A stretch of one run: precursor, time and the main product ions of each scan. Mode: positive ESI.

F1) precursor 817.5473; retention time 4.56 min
60.082[3]
86.097[21]
125.000[9]
161.097[3]
163.112[4]
179.107[3]
184.073[86]
185.077[8]
203.144[4]
217.159[11]
219.174[100]
220.178[8]
260.164[8]
346.177[9]
564.347[6]
635.460[5]

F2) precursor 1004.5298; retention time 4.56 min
86.097[26]
125.000[14]
146.982[3]
184.073[100]
185.077[6]
713.532[10]
945.448[3]
1004.517[26]

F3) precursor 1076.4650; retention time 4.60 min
86.097[23]
98.985[3]
125.000[15]
184.073[100]
185.077[5]
1040.496[5]

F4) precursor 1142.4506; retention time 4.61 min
86.097[21]
98.985[4]
125.000[16]
184.073[100]
185.077[6]
198.089[4]
1106.479[6]
1142.464[18]

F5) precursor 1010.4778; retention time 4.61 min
86.097[23]
125.000[15]
184.073[100]
185.077[6]
974.501[3]
1010.482[11]

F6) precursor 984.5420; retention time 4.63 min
86.097[22]
125.000[13]
184.073[100]
185.077[6]
984.545[23]

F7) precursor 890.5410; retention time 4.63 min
86.097[18]
125.000[9]
184.073[100]
890.544[16]

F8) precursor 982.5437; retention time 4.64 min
86.097[20]
125.000[13]
184.073[100]
982.547[23]

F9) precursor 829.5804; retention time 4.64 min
60.081[3]
86.097[26]
91.935[4]
125.000[8]
184.073[83]
219.174[100]
220.178[4]
645.508[5]
647.518[5]
829.579[37]

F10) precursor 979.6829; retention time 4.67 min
86.097[27]
125.000[12]
184.073[100]
185.077[4]
509.325[34]
510.325[6]
912.518[5]
944.553[12]

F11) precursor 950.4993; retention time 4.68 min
71.074[3]
86.097[26]
125.000[12]
184.073[100]
185.077[5]
198.090[3]
914.541[4]
950.502[17]

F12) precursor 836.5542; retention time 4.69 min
60.082[4]
86.097[18]
125.000[9]
184.073[100]
185.077[4]
836.556[13]

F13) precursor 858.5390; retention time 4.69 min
60.082[4]
86.097[20]
125.000[12]
184.073[100]
858.538[12]

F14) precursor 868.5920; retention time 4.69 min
86.097[16]
125.000[9]
184.073[100]
185.077[4]
810.540[15]
811.546[4]

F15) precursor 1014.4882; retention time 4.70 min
86.097[25]
125.000[13]
184.073[100]
185.077[6]
198.089[4]
1014.493[22]

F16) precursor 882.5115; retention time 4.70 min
86.097[22]
125.000[10]
184.073[100]
185.077[6]
823.583[3]
882.506[10]

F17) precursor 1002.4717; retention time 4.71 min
86.097[22]
125.000[14]
184.073[100]
185.077[4]
1002.474[28]

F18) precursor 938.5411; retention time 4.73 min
86.097[21]
125.000[13]
184.073[100]
185.077[3]
938.544[18]

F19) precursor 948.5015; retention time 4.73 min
86.097[29]
125.000[15]
184.073[100]
185.077[5]
198.090[3]
912.533[7]
948.503[20]

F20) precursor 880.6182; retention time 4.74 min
86.097[22]
125.000[11]
184.073[100]
185.077[4]
661.483[5]
822.566[10]
823.567[4]

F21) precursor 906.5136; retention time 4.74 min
86.097[21]
125.000[12]
184.073[100]
185.077[5]
198.090[3]
906.515[9]

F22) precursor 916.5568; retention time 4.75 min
86.097[19]
125.000[11]
184.073[100]
185.077[4]
880.584[4]
916.561[10]

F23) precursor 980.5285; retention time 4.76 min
86.097[25]
125.000[14]
184.073[100]
185.077[3]
198.089[5]
944.557[7]
980.535[9]

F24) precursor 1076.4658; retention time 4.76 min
86.097[22]
98.985[3]
125.000[14]
184.073[100]
185.077[4]
1040.497[6]
1076.475[13]

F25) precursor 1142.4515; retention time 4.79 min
86.097[24]
98.985[4]
125.000[16]
184.073[100]
185.077[4]
198.089[4]
1106.478[6]
1142.456[21]

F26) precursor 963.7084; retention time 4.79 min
86.097[26]
125.000[12]
127.112[5]
184.073[100]
185.077[6]
327.253[8]
349.236[4]
493.350[52]
494.354[11]

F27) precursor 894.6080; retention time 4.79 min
86.097[18]
125.000[11]
184.073[100]
185.077[5]
836.551[12]
837.554[4]

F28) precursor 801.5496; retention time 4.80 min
86.097[15]
125.000[8]
184.073[81]
185.077[8]
203.143[4]
219.174[100]
220.178[8]

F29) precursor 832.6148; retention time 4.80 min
60.082[3]
86.097[16]
125.000[8]
184.073[100]
185.077[3]
774.564[19]
775.568[6]

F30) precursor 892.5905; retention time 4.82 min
86.097[19]
125.000[10]
184.073[100]
185.077[4]
834.533[11]
835.533[3]

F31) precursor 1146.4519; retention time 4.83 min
86.097[23]
98.985[5]
125.000[16]
184.073[100]
185.077[7]
1146.456[21]

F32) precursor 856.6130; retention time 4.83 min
86.097[26]
125.000[11]
146.982[4]
184.073[100]
185.077[5]
637.480[10]
638.485[3]
673.539[5]
798.565[11]

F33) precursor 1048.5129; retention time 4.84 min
86.097[22]
98.985[3]
125.000[14]
184.073[100]
185.077[5]
1048.518[22]

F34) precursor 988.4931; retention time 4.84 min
86.097[23]
125.000[14]
184.073[100]
185.077[6]
988.493[21]

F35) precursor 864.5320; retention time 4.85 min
60.082[5]
86.097[22]
125.000[10]
184.073[100]
185.077[9]
613.478[7]
796.547[8]

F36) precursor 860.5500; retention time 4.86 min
60.082[4]
86.097[19]
125.000[11]
184.073[100]
185.077[6]
860.542[9]

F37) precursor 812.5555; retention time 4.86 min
60.082[3]
86.097[18]
125.000[10]
184.073[100]
185.077[4]
812.554[12]

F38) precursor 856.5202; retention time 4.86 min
60.082[4]
86.097[27]
125.000[10]
146.982[5]
184.073[100]
185.077[5]
637.480[11]
638.482[4]
673.538[7]
797.421[4]
798.566[8]
856.530[10]

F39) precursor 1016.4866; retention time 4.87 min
71.074[4]
86.097[28]
125.000[17]
184.073[100]
185.077[6]
198.089[6]
1016.491[31]

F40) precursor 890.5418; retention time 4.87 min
86.097[19]
125.000[10]
184.073[100]
185.077[4]
890.546[15]

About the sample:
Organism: Homo sapiens
Study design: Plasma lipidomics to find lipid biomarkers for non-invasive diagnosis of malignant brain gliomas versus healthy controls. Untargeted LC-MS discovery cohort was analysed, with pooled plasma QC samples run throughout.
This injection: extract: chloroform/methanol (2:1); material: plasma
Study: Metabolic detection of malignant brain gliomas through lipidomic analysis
